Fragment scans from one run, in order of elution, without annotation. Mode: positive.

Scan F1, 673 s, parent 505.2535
387.279:6 400.913:5 445.149:18 447.233:100 449.198:12 460.271:6 487.032:19 487.891:8 488.537:15 496.533:10

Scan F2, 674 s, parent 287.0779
177.012:100 204.898:4 224.960:4 226.195:24 227.023:7 229.167:4 241.181:5 259.168:5 269.185:37 270.148:19

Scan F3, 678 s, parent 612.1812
149.043:27 221.082:36 239.092:15 285.006:17 299.057:23 355.066:71 356.066:38 357.064:100 474.346:18 595.156:26

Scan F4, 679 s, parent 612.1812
355.157:20 356.164:10 357.086:27 474.425:4 579.305:5 595.195:100

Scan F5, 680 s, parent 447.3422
141.078:82 289.068:100 307.239:65 353.320:18 362.067:13 391.209:46 403.170:14 429.145:78 430.394:33 431.200:72

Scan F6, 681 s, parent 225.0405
105.110:28 165.095:14 169.177:5 179.226:23 189.120:10 207.077:100 208.210:8 209.042:42 211.060:4

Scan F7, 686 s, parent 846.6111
562.275:4 564.349:15 605.523:11 659.752:5 660.696:6 661.716:100 759.564:11 801.464:6

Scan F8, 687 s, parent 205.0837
136.170:9 145.185:36 147.059:19 148.999:100 161.198:17 162.134:24 163.975:68 177.160:32 187.149:49 188.119:32

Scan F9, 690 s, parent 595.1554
509.842:5 536.224:5 537.245:18 539.102:100 565.161:19 576.376:6 577.282:14 578.271:4

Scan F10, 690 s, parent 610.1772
149.043:11 221.082:23 239.092:9 281.048:13 285.007:14 299.059:15 355.066:100 400.980:8 415.032:10

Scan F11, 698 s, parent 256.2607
163.214:7 196.157:14 197.135:11 210.244:8 213.162:6 214.121:5 214.913:12 221.214:10 238.260:100 239.100:33

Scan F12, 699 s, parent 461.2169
241.086:4 289.161:6 349.278:6 353.148:95 353.942:4 375.918:5 405.139:100 443.322:17 444.184:10 452.794:5

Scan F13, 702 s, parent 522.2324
337.313:4 449.113:100 466.139:13 504.373:20 505.188:42

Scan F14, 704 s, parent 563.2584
362.986:17 400.262:18 465.274:16 502.697:34 507.175:100 519.146:16 520.054:19 527.162:21 545.363:48 546.293:52

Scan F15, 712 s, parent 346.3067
107.897:16 119.039:17 164.051:16 183.192:38 211.222:17 227.243:41 269.087:15 304.095:32 328.254:100 329.211:62

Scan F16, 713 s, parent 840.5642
207.989:8 277.153:5 556.424:5 633.675:15 655.585:95 742.654:7 753.496:21 779.701:6 822.607:7 823.526:100

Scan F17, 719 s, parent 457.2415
271.259:18 311.294:31 337.058:24 372.162:36 376.938:23 399.262:20 411.205:24 412.501:19 439.187:100 440.236:39

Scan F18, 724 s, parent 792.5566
485.333:6 605.893:12 606.722:19 607.666:100 635.594:6 705.729:12 761.496:8 774.907:5 775.655:19 784.914:6

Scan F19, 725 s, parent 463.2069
246.302:20 253.166:20 283.949:20 288.171:20 353.182:31 354.188:48 355.189:100 357.884:23 407.164:30 433.369:20

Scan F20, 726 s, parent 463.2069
354.241:19 355.277:13 403.105:14 405.171:17 406.179:11 407.130:21 426.738:9 444.435:12 445.379:81 446.178:100

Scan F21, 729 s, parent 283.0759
177.230:11 209.113:5 227.088:4 241.118:6 247.251:27 248.244:7 265.189:100

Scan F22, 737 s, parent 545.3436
363.233:23 460.206:31 485.171:27 487.207:55 489.210:24 502.439:31 509.252:27 518.943:29 527.293:100 528.264:67

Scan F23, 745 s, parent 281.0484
177.122:6 183.096:6 235.169:11 239.278:5 245.225:21 249.166:9 253.210:5 262.250:5 263.253:100 264.216:9

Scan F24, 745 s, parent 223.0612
105.032:35 107.048:3 117.069:2 145.063:15 164.956:10 205.099:9 207.030:57 209.009:30 223.061:100

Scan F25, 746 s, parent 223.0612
105.070:7 167.158:8 177.091:21 205.173:41 206.998:100 209.086:6

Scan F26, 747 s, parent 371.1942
128.978:10 146.988:11 241.137:15 259.137:45 268.255:7 315.102:100 328.992:4 353.169:6 355.026:22

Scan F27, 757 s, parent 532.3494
165.089:4 277.213:5 319.105:4 375.167:100 431.229:82 487.291:29 532.346:6

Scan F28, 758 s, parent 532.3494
431.249:26 487.296:100 515.421:26

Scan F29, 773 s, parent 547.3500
487.269:100 488.357:6 491.242:7 515.140:6 529.357:11 530.354:15 538.437:6

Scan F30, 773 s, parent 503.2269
217.096:26 297.122:1 353.184:10 371.194:2 447.164:32 503.226:100

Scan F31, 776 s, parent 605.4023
265.286:5 546.359:11 547.348:100 605.402:12

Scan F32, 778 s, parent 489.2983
319.105:7 320.109:23 321.111:21 375.168:12 376.171:66 377.174:100 433.234:11

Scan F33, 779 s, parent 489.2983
376.105:7 377.115:11 432.242:30 433.205:100

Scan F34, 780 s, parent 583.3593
341.076:9 390.268:10 421.194:11 523.494:21 525.294:100 527.723:10 539.247:10 565.407:65 566.619:11 572.183:11

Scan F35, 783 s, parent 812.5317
207.915:75 454.309:12 528.323:7 605.527:85 627.544:75 645.735:8 714.632:38 725.532:100 794.704:6 795.629:5

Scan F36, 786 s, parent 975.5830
319.089:13 375.210:44 376.137:57 377.223:19 431.195:38 432.271:46 433.271:24 487.268:68 488.296:100 489.251:54

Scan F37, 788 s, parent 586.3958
431.340:21 487.357:62 525.301:25 526.276:100 527.287:25 530.218:17 545.280:32 555.191:12 568.408:22 569.427:67

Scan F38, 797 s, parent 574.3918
133.085:5 177.017:4 319.105:9 375.168:100 431.229:33 487.289:9 517.205:6 558.165:5 571.581:5

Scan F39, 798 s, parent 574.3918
389.350:11 431.295:17 487.357:100 488.512:13 515.321:21 517.945:16 530.542:19 538.799:9 556.295:38 557.343:35

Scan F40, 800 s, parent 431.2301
98.983:22 263.043:8 319.106:58 375.168:100

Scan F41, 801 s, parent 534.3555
432.236:7 433.247:15 488.285:18 489.320:100

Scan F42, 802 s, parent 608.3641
438.482:18 494.457:21 506.291:20 532.362:26 534.493:18 548.307:18 549.376:44 550.228:18 565.438:31 591.311:100

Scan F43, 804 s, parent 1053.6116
531.553:57 533.109:52 577.603:72 585.652:71 727.313:56 938.413:97 965.813:46 987.525:78 998.612:68 1035.077:100

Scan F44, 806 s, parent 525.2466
142.883:15 296.212:28 311.378:30 367.236:14 377.206:17 427.233:34 465.297:22 469.085:100 507.390:28 512.055:25

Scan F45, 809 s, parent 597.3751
317.719:36 363.260:16 465.407:41 469.217:21 512.113:30 521.515:17 537.280:24 541.285:100 579.470:19 588.606:29

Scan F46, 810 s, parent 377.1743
119.084:4 263.044:16 264.047:58 265.049:77 320.109:34 321.111:100 377.174:31

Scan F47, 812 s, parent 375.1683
263.044:47 319.106:100 375.168:55

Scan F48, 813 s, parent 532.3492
195.001:4 375.168:46 376.171:100 431.228:24 432.233:95 488.294:39

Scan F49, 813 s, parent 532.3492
431.311:6 432.276:21 487.353:14 488.342:100

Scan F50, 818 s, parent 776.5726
522.182:6 578.337:6 591.684:100 600.294:5 691.352:5 720.693:7 740.464:11 749.050:6 758.398:13 759.401:37

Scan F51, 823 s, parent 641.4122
531.352:29 543.217:87 545.426:67 565.411:26 567.305:34 581.307:100 583.382:34 585.372:31 623.431:61 624.478:35

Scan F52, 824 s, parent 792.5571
460.066:20 532.366:18 605.748:23 607.511:100 651.483:24 747.313:22 762.535:18 767.038:17 775.052:24 775.759:36

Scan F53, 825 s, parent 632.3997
146.120:39 487.449:6 543.231:6 547.300:31 572.406:18 574.449:15 576.191:5 606.143:5 614.337:100 615.281:17

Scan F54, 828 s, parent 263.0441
95.036:7 163.022:8 164.135:7 175.120:8 191.208:16 203.118:10 205.156:16 217.137:25 217.810:9 245.160:100

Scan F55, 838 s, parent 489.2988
319.103:7 320.109:21 321.112:20 375.168:10 376.171:64 377.174:100 431.217:4 433.236:12

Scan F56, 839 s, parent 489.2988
376.168:6 377.131:11 432.279:29 433.220:100

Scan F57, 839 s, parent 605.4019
247.219:11 265.187:31 267.263:10 321.309:7 545.330:11 546.282:25 547.366:100 549.225:18 562.292:18 587.436:10

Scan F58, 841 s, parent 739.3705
253.054:34 525.417:16 545.355:100 641.649:23 655.159:20 681.411:13 703.300:17 720.870:20 721.710:36 722.488:13

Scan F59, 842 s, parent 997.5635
341.923:4 375.158:7 509.273:58 510.276:100 511.279:53 531.253:9

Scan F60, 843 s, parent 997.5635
509.253:60 510.276:100 511.266:66

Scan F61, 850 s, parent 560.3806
345.237:6 370.194:5 449.529:6 487.256:100 505.230:26 510.127:7 515.608:17 516.591:6 542.845:47 543.490:28

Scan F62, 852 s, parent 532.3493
375.168:100 431.229:84 487.291:27 532.349:5

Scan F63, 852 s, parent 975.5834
319.106:13 320.109:11 375.168:97 376.171:100 377.174:37 431.229:30 432.232:37 433.235:18 488.293:6

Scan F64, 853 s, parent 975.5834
319.060:11 375.142:45 376.122:48 377.158:20 431.212:30 432.198:43 433.218:17 487.298:55 488.308:100 489.287:56

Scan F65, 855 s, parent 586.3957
431.242:13 487.305:69 488.410:9 525.276:50 526.260:67 527.367:15 530.081:6 545.214:20 568.841:100 569.520:69

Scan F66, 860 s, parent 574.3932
91.995:6 246.869:6 258.309:7 375.168:100 385.424:6 431.230:75 466.118:7 487.292:21 498.279:6 538.905:6

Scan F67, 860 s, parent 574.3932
305.821:8 403.245:8 431.213:26 487.245:100 488.285:7 539.381:7 555.463:7 556.468:24 557.309:19 565.993:18

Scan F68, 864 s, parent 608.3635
548.294:33 549.427:81 550.210:74 551.270:55 552.333:100 553.379:67 564.472:29 591.461:54 592.498:28 593.604:28

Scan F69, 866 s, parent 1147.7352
431.078:25 548.055:28 573.236:34 616.316:100 661.344:52 663.173:31 948.492:53 1063.268:23 1111.560:62 1130.962:52

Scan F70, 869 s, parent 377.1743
263.044:6 264.047:25 265.049:34 320.109:34 321.112:100 377.174:74

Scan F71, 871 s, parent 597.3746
423.262:23 437.394:31 449.094:42 467.338:23 471.223:15 522.110:23 541.351:100 542.322:16 579.462:64 582.171:15

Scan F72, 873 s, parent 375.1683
263.044:47 319.106:100 375.168:56

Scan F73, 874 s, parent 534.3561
195.001:6 375.168:17 376.171:76 377.174:88 431.226:5 432.232:41 433.236:100 488.297:8 489.297:43 534.355:8

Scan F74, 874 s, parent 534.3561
432.290:8 433.245:18 488.272:12 489.265:100

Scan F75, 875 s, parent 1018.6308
531.255:100 532.258:88

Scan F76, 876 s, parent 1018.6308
531.281:100 532.277:98 958.119:6 974.556:4 1000.854:5

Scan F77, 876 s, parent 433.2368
98.983:100 208.951:26 210.947:32 212.944:5 244.995:4 320.916:7 322.913:5 377.087:4 377.174:6

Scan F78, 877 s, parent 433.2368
320.948:16 322.942:11 376.202:29 377.163:100

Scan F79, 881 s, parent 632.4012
146.124:28 341.293:7 547.268:18 560.791:12 572.389:28 573.336:11 574.496:20 597.314:12 614.413:100 615.420:47

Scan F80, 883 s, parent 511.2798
101.072:2 168.873:1 425.882:1 429.459:1 455.297:14 456.431:2 467.176:1 493.439:1 497.141:1 511.277:100

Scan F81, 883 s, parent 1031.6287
313.936:6 375.153:9 431.218:11 531.255:13 863.318:7 899.948:7 919.376:34 920.372:15 975.433:100 976.434:43

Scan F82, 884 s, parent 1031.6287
499.102:7 527.398:7 545.114:7 920.318:11 974.561:45 975.617:100 976.617:41 1013.072:14 1013.883:21 1014.745:23

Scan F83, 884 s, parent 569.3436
475.170:6 510.276:18 511.279:100 513.217:13 531.231:17

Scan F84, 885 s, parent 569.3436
509.192:9 510.351:23 511.299:100 513.203:44 514.098:7 551.384:18 552.646:6 560.553:4

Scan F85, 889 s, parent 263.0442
154.989:20 163.186:12 166.179:5 183.081:14 205.173:11 217.121:11 245.266:100 248.296:9

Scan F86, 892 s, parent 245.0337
101.941:49 109.087:34 140.935:24 185.144:100 189.202:74 200.968:57 227.055:42

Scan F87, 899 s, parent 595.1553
271.242:12 279.066:15 335.165:37 389.091:11 407.043:7 449.255:9 483.041:14 539.127:100 565.244:41 577.466:7

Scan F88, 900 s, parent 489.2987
319.105:7 320.109:20 321.112:19 375.168:10 376.171:61 377.174:100 433.236:11

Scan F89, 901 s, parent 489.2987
376.148:6 377.133:11 432.239:28 433.232:100

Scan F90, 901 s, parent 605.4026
265.224:9 509.423:5 545.294:5 546.358:19 547.398:100

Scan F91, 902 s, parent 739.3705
253.073:15 545.297:100 679.341:6 681.576:11 721.402:6

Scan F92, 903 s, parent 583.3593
369.043:12 449.173:12 473.286:32 506.370:10 524.528:14 525.432:88 547.373:8 554.604:15 565.370:100 566.488:53

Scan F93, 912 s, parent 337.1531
197.165:10 207.061:5 221.187:7 233.239:9 249.255:8 277.195:10 279.208:17 295.135:6 301.313:8 319.346:100

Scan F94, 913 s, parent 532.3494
319.105:4 375.168:100 431.229:83 487.291:28 532.346:5

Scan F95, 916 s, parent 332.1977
219.066:37 240.227:14 253.816:12 287.213:28 290.284:100 291.008:10 296.197:21 297.159:35 314.230:62 315.177:75

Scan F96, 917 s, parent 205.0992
131.001:16 135.069:23 145.062:42 148.942:100 160.959:9 163.065:39 163.933:14 187.189:99 188.043:30

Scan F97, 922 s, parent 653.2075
527.222:20 541.103:23 555.217:10 568.294:21 589.757:11 595.236:20 597.311:100 609.294:15 635.344:49 636.453:34

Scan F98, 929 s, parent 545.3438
255.153:62 430.827:84 446.102:56 485.332:75 486.499:39 487.424:57 501.358:72 523.197:37 527.541:100 528.416:62

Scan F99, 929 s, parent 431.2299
98.983:100 208.951:34 210.947:17 320.915:5 375.168:7

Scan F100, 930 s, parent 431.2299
208.928:10 210.927:5 318.900:50 320.914:100 375.136:96

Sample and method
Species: Homo sapiens
MS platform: LTQ Orbitrap Velos
Method: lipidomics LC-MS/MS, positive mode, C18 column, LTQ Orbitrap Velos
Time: 12 h
Material: cultured lung cells, lipid extract
Strain: Calu-3
Extract: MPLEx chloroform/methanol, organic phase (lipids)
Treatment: pandemic H1N1 influenza virus (Cal04)
Dataset: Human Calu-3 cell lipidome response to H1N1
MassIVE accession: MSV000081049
